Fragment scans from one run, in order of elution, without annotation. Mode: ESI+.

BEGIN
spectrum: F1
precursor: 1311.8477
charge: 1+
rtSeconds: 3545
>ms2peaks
746.766, int 100; 744.801, int 50; 774.786, int 18
1294.427, int 14; 1293.768, int 14; 745.664, int 8
1056.022, int 7; 566.634, int 7; 760.710, int 7
787.011, int 6; 786.071, int 6; 772.921, int 5
723.861, int 5; 1021.006, int 5; 309.321, int 5
1090.970, int 5; 1124.229, int 4; 937.815, int 4
604.748, int 4
END

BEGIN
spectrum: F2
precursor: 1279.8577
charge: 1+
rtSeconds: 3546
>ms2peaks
1262.203, int 100; 1023.943, int 29; 647.764, int 22
707.750, int 22; 573.698, int 21; 1030.122, int 21
1182.297, int 20; 264.284, int 19; 677.766, int 18
813.710, int 18; 341.370, int 18; 618.946, int 18
845.108, int 17; 963.077, int 17; 826.805, int 16
812.822, int 15; 666.982, int 14; 704.686, int 14
650.677, int 13; 599.506, int 13; 1059.961, int 13
837.776, int 13; 631.748, int 12; 927.023, int 11
1148.001, int 11; 653.539, int 11; 1247.879, int 10
1192.556, int 10
END

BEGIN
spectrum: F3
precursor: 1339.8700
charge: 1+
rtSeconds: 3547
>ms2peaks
774.772, int 100; 566.736, int 15; 631.856, int 12
800.811, int 12; 771.983, int 9; 772.861, int 9
1322.281, int 8; 1280.297, int 8; 793.689, int 8
921.802, int 6; 1075.746, int 6; 712.519, int 6
760.874, int 5; 933.846, int 5; 1178.130, int 5
1281.960, int 5; 887.137, int 4; 392.367, int 4
1181.778, int 4; 569.598, int 4
END

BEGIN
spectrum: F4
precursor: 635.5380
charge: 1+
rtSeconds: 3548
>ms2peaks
579.453, int 100; 307.307, int 17; 523.370, int 10
617.703, int 10; 618.677, int 7
END

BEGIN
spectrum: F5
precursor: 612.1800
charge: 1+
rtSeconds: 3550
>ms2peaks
357.067, int 100; 355.069, int 63; 356.070, int 42
221.084, int 30; 285.009, int 26; 149.044, int 25
299.061, int 21; 287.006, int 20; 239.094, int 19
301.058, int 16; 402.982, int 14; 223.080, int 13
417.034, int 12; 281.051, int 11; 286.009, int 10
420.992, int 9; 283.048, int 9; 300.061, int 8
222.084, int 8; 241.091, int 8; 167.055, int 7
240.095, int 6; 151.041, int 5; 346.973, int 5
401.983, int 5; 282.051, int 4; 415.036, int 4
416.035, int 4
END

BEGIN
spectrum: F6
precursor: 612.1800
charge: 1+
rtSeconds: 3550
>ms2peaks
357.087, int 100; 355.112, int 62; 356.108, int 44
579.201, int 8; 373.107, int 6; 595.267, int 5
281.029, int 5; 221.055, int 4
END

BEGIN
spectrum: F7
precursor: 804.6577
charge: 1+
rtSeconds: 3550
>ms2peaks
184.073, int 100; 185.076, int 16; 186.077, int 15
309.277, int 5
END

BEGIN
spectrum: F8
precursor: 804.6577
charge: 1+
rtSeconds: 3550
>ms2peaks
619.703, int 100; 419.464, int 68; 745.573, int 65
786.808, int 61; 663.639, int 52; 418.405, int 49
635.697, int 47; 605.791, int 43; 184.055, int 38
420.365, int 37; 390.343, int 23; 386.341, int 20
787.899, int 17; 761.744, int 15; 746.728, int 15
387.437, int 14; 309.328, int 13; 385.355, int 12
186.090, int 8; 185.043, int 7; 621.705, int 7
772.688, int 6; 591.570, int 6; 619.087, int 6
388.466, int 5; 636.738, int 5; 769.787, int 5
606.731, int 4
END

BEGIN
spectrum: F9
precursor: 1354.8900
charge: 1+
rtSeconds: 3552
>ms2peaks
787.749, int 100; 786.711, int 76; 771.752, int 53
746.903, int 28; 1337.537, int 18; 788.818, int 15
770.792, int 12; 1175.935, int 9; 745.841, int 9
1323.570, int 9; 1152.747, int 8; 1336.327, int 8
627.657, int 7; 790.743, int 7; 688.851, int 7
806.804, int 7; 569.760, int 7; 541.590, int 6
1309.399, int 6; 782.751, int 6; 1252.027, int 6
809.971, int 6; 744.379, int 5; 1152.067, int 5
1238.169, int 5; 1262.046, int 5; 797.759, int 4
790.118, int 4
END

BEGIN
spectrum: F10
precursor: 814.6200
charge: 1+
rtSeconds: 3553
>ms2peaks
184.053, int 100; 185.005, int 30; 629.650, int 18
771.684, int 10; 186.126, int 8; 755.548, int 5
END

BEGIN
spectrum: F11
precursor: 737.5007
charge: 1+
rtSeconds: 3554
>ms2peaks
368.351, int 100; 123.117, int 17; 184.073, int 15
311.293, int 10; 185.076, int 5; 394.367, int 5
186.077, int 4
END

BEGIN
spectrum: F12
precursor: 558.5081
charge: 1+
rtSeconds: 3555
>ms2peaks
441.484, int 100; 440.482, int 18; 204.101, int 11
135.080, int 9; 118.122, int 9; 427.470, int 8
219.100, int 6; 161.096, int 5; 217.121, int 4
133.086, int 4; 417.296, int 4; 235.132, int 4
END

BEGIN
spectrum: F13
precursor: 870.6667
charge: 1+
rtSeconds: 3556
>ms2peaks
184.073, int 100; 246.088, int 31; 685.607, int 10
260.104, int 8; 605.543, int 7; 309.278, int 7
255.230, int 6; 646.560, int 6; 307.260, int 4
311.290, int 4; 167.052, int 4
END

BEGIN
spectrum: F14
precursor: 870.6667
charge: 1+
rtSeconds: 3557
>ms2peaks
685.817, int 100; 812.726, int 18; 852.921, int 15
811.727, int 9; 605.727, int 9; 729.715, int 8
246.101, int 6; 811.057, int 6; 684.734, int 5
834.815, int 5; 183.946, int 5; 772.757, int 5
END

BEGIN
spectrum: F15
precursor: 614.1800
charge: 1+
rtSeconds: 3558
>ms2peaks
357.066, int 100; 359.064, int 61; 358.067, int 45
287.006, int 37; 356.069, int 27; 149.044, int 25
301.058, int 24; 223.080, int 23; 221.083, int 20
355.069, int 20; 285.008, int 16; 283.047, int 15
286.009, int 15; 151.041, int 15; 241.091, int 15
239.094, int 13; 404.980, int 12; 222.084, int 12
299.061, int 12; 402.980, int 11; 288.006, int 10
419.031, int 10; 300.061, int 10; 289.003, int 9
422.991, int 8; 417.032, int 8; 302.058, int 8
281.050, int 8
END

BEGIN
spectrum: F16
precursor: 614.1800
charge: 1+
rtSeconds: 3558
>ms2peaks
357.128, int 100; 359.111, int 62; 358.121, int 48
356.146, int 27; 355.155, int 21; 581.235, int 10
373.165, int 7; 597.336, int 5; 283.091, int 5
596.686, int 5; 375.141, int 4
END

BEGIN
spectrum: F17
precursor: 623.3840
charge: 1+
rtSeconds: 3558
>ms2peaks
511.259, int 100; 455.197, int 31; 567.321, int 23
399.135, int 4
END

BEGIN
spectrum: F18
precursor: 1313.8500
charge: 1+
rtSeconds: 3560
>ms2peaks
746.713, int 100; 747.746, int 38; 1022.934, int 36
748.739, int 16; 745.656, int 12; 774.781, int 11
1296.298, int 9; 568.676, int 8; 1295.627, int 6
END

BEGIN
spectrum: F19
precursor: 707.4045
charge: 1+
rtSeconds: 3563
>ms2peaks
351.374, int 100; 690.290, int 76; 184.050, int 55
333.345, int 30; 322.014, int 27; 565.643, int 23
566.654, int 15; 688.781, int 10; 564.669, int 6
END

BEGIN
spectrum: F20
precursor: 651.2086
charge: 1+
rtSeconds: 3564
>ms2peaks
632.734, int 100; 633.728, int 78; 595.487, int 75
594.530, int 54; 268.307, int 21; 593.695, int 16
634.682, int 13; 367.379, int 11; 591.706, int 11
604.860, int 11; 615.695, int 10; 619.743, int 8
464.550, int 8; 592.733, int 7; 295.243, int 7
616.596, int 7; 539.496, int 6; 255.276, int 6
614.678, int 6; 590.772, int 6; 538.635, int 5
537.960, int 5; 434.373, int 5; 477.868, int 5
605.738, int 5; 225.214, int 5; 350.405, int 4
393.416, int 4
END

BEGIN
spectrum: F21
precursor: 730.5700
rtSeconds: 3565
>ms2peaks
391.366, int 100; 390.378, int 77; 392.350, int 38
712.731, int 28; 711.744, int 27; 589.703, int 21
340.355, int 19; 184.083, int 16; 339.349, int 16
341.413, int 7
END

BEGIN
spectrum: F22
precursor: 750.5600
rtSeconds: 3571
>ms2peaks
184.073, int 100; 185.076, int 37; 186.077, int 29
164.008, int 16; 120.966, int 14; 707.493, int 7
387.288, int 6; 187.080, int 6; 609.521, int 5
441.239, int 5
END

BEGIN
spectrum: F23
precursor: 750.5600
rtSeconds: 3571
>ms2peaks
364.275, int 100; 392.314, int 78; 390.310, int 75
707.576, int 67; 732.633, int 46; 387.305, int 37
184.026, int 31; 663.556, int 22; 359.348, int 19
609.670, int 16; 361.291, int 14; 185.001, int 12
186.027, int 8; 733.698, int 8; 412.334, int 7
626.735, int 6; 365.248, int 5
END

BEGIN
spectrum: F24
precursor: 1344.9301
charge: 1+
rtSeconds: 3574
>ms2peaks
761.798, int 100; 760.789, int 49; 1326.650, int 20
1173.452, int 19; 1247.109, int 19; 1313.493, int 15
789.979, int 15; 1060.710, int 15; 821.869, int 14
1214.890, int 13; 745.705, int 13; 1327.272, int 12
868.984, int 10; 981.004, int 10; 623.548, int 10
1022.960, int 9; 928.816, int 9; 950.951, int 9
763.767, int 8; 1066.985, int 8; 596.375, int 8
980.188, int 8; 635.824, int 8; 585.836, int 8
638.766, int 7; 766.337, int 7; 776.935, int 7
940.898, int 6
END

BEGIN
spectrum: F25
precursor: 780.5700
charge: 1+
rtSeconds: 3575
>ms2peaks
393.315, int 100; 639.653, int 72; 392.328, int 71
394.304, int 53; 388.325, int 41; 762.660, int 36
389.316, int 29; 387.277, int 23; 638.675, int 7
761.773, int 7; 391.317, int 6; 390.304, int 5
419.414, int 5
END

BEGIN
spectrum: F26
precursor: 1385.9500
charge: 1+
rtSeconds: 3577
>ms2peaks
1183.971, int 100; 1020.966, int 53; 820.879, int 51
1335.968, int 49; 983.079, int 31; 1022.048, int 20
1368.253, int 19; 1324.837, int 17; 540.429, int 13
858.738, int 13; 600.294, int 13; 801.645, int 11
1360.999, int 10; 746.877, int 9; 691.986, int 6
810.316, int 4
END

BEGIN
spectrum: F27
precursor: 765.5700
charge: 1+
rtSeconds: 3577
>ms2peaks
184.073, int 100; 185.076, int 34; 186.077, int 24
124.999, int 5; 264.267, int 5
END

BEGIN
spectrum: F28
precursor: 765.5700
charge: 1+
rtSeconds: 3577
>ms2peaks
184.011, int 100; 184.996, int 35; 186.082, int 33
585.685, int 26; 378.324, int 21; 584.762, int 14
379.375, int 13; 747.672, int 13; 667.606, int 13
624.703, int 10; 264.327, int 9; 265.325, int 9
603.721, int 7; 186.903, int 7; 664.600, int 5
387.447, int 4; 602.697, int 4
END

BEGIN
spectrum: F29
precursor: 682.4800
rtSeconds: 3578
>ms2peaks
665.506, int 100; 664.763, int 96; 584.717, int 13
647.601, int 10; 569.535, int 10; 399.346, int 9
502.556, int 9; 622.748, int 9; 650.743, int 9
638.777, int 7; 558.810, int 7; 624.625, int 7
275.198, int 6; 400.466, int 6; 511.719, int 6
596.540, int 6; 464.377, int 5; 510.523, int 5
609.686, int 5; 619.809, int 5; 492.780, int 5
524.710, int 5; 331.254, int 4; 556.631, int 4
310.358, int 4; 508.686, int 4
END

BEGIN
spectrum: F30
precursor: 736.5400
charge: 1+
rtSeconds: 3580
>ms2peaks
184.073, int 100; 295.318, int 38; 294.315, int 32
185.076, int 23; 186.077, int 11; 551.327, int 9
296.322, int 8; 607.390, int 5; 495.263, int 4
END

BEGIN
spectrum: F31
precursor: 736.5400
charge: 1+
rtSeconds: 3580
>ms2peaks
663.562, int 100; 184.035, int 58; 295.340, int 41
185.047, int 15; 296.358, int 9; 718.817, int 6
607.495, int 5
END

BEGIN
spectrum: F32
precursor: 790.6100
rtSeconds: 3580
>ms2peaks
184.018, int 100; 605.648, int 69; 185.036, int 26
186.046, int 11; 747.681, int 9; 406.324, int 5
END

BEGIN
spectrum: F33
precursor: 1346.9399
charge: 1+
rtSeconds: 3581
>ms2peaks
1144.006, int 100; 763.809, int 37; 981.799, int 30
762.729, int 25; 639.780, int 15; 1143.081, int 15
752.583, int 12; 820.000, int 11; 1144.994, int 9
481.723, int 8; 684.317, int 7; 686.818, int 7
1125.110, int 6; 760.816, int 6; 710.566, int 5
658.691, int 5; 836.724, int 5; 981.086, int 4
725.559, int 4; 603.650, int 4; 771.943, int 4
END

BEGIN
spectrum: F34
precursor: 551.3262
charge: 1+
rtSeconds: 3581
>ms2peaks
496.267, int 100; 440.206, int 42; 495.264, int 26
439.202, int 18; 384.143, int 7; 383.140, int 5
551.326, int 4
END

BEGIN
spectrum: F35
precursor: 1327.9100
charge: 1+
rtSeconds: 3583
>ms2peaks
664.532, int 100; 663.552, int 51; 665.641, int 44
608.522, int 41; 496.330, int 30; 495.421, int 22
762.715, int 19; 551.391, int 17; 607.560, int 14
552.334, int 13; 553.387, int 9; 497.331, int 9
760.827, int 8; 609.477, int 7; 1309.771, int 6
END

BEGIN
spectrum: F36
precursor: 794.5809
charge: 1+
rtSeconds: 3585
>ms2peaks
653.655, int 100; 184.046, int 89; 735.557, int 16
526.405, int 10; 652.714, int 5
END

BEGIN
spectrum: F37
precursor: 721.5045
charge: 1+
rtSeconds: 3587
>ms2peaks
184.073, int 100; 185.076, int 19; 607.381, int 18
551.322, int 14; 495.249, int 12; 663.458, int 8
327.068, int 5
END

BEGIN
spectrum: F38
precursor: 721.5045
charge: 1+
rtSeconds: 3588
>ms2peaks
663.550, int 100; 184.156, int 53; 185.063, int 11
581.781, int 10; 580.662, int 7
END

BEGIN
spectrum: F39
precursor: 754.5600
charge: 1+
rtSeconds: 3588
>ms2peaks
393.339, int 100; 613.630, int 96; 392.344, int 69
394.333, int 59; 736.657, int 44; 362.308, int 25
363.301, int 19; 361.317, int 15
END

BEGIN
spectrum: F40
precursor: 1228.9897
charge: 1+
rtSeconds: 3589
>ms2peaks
789.894, int 100; 788.651, int 48; 1211.166, int 27
1166.173, int 26; 1069.371, int 16; 1212.137, int 14
1115.014, int 14; 449.681, int 13; 751.824, int 12
527.686, int 7; 1085.422, int 6; 1175.785, int 4
1108.910, int 4
END

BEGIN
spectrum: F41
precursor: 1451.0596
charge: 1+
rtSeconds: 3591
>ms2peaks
1392.761, int 100; 732.790, int 52; 733.914, int 43
931.835, int 24; 788.711, int 23; 1017.125, int 21
949.729, int 18; 1162.246, int 17; 696.674, int 17
718.729, int 17; 721.026, int 17; 1436.090, int 14
779.721, int 13; 1206.144, int 10; 497.375, int 8
789.479, int 7; 1028.762, int 5; 624.864, int 5
625.653, int 5
END

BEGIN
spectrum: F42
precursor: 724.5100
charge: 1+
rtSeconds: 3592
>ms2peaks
665.544, int 100; 364.323, int 76; 681.562, int 56
664.542, int 29; 361.392, int 24; 706.632, int 16
184.155, int 11; 666.443, int 9; 667.619, int 8
663.439, int 7; 707.509, int 7; 705.817, int 5
END

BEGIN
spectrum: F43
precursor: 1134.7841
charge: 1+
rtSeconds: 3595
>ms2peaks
1116.958, int 100; 498.446, int 45; 763.671, int 42
504.442, int 38; 603.836, int 35; 1021.739, int 29
552.410, int 24; 648.686, int 19; 1071.972, int 19
651.646, int 18; 1012.003, int 17; 311.252, int 17
1075.233, int 13; 918.965, int 12; 1088.677, int 11
727.750, int 8; 486.687, int 8
END

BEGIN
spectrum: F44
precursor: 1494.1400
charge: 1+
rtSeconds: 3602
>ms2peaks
184.073, int 100; 606.553, int 94; 605.548, int 65
607.554, int 50; 495.239, int 7; 551.310, int 7
185.076, int 7; 496.246, int 5; 106.892, int 5
1269.533, int 5; 830.964, int 4; 1298.276, int 4
543.198, int 4; 266.257, int 4
END

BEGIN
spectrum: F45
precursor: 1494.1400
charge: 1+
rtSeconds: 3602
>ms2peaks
606.630, int 100; 605.666, int 75; 747.677, int 65
607.624, int 51; 746.625, int 41; 748.633, int 41
END

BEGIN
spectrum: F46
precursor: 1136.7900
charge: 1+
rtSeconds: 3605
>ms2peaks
503.031, int 100; 1119.068, int 99; 309.752, int 80
498.561, int 60; 863.864, int 51; 586.786, int 49
1079.041, int 47; 640.743, int 47; 790.774, int 46
666.011, int 39; 497.479, int 36; 916.859, int 35
891.648, int 34; 515.597, int 29; 762.923, int 27
996.021, int 26; 956.943, int 24; 1040.069, int 23
902.721, int 22; 530.392, int 22; 509.687, int 20
532.583, int 19; 729.517, int 18; 872.933, int 18
901.104, int 16; 1077.220, int 16; 864.679, int 15
476.697, int 13
END

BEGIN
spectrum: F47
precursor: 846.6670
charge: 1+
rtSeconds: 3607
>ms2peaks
661.695, int 100; 184.144, int 39; 705.713, int 37
788.764, int 24; 787.854, int 15; 828.809, int 14
591.785, int 6; 786.882, int 6; 590.776, int 5
663.739, int 5; 829.809, int 4
END

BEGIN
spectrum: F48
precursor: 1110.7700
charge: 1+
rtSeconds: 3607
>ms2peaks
1093.084, int 100; 1017.885, int 54; 895.053, int 51
841.789, int 43; 255.234, int 43; 498.559, int 37
1035.051, int 34; 1051.146, int 34; 979.177, int 30
994.940, int 27; 1076.160, int 25; 1079.100, int 25
501.736, int 23; 674.783, int 22; 992.564, int 20
486.439, int 20; 436.840, int 20; 286.259, int 20
483.513, int 14; 1092.000, int 13; 437.842, int 13
1066.334, int 11; 1046.332, int 10; 465.710, int 6
840.743, int 6
END

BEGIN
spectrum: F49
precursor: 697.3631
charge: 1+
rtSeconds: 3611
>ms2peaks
323.329, int 100; 680.444, int 66; 679.789, int 26
340.058, int 23; 305.338, int 16; 566.718, int 7
END

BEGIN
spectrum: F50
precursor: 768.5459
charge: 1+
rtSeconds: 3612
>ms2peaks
627.532, int 100; 164.008, int 87; 605.549, int 73
184.073, int 53; 120.966, int 46; 341.304, int 20
725.507, int 19; 709.514, int 8; 441.236, int 7
146.981, int 6; 95.085, int 5; 390.308, int 5
563.540, int 5; 768.547, int 4; 145.998, int 4
109.101, int 4
END

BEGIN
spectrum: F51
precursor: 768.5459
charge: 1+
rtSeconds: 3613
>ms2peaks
627.625, int 100; 725.593, int 51; 709.654, int 13
END

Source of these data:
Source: Homo sapiens
MS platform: LTQ Orbitrap Velos
Sample: time: 48 h; material: primary lung fibroblasts; method: lipidomics LC-MS/MS, HSST3 column, positive mode; treatment: mock infection (control)
Dataset: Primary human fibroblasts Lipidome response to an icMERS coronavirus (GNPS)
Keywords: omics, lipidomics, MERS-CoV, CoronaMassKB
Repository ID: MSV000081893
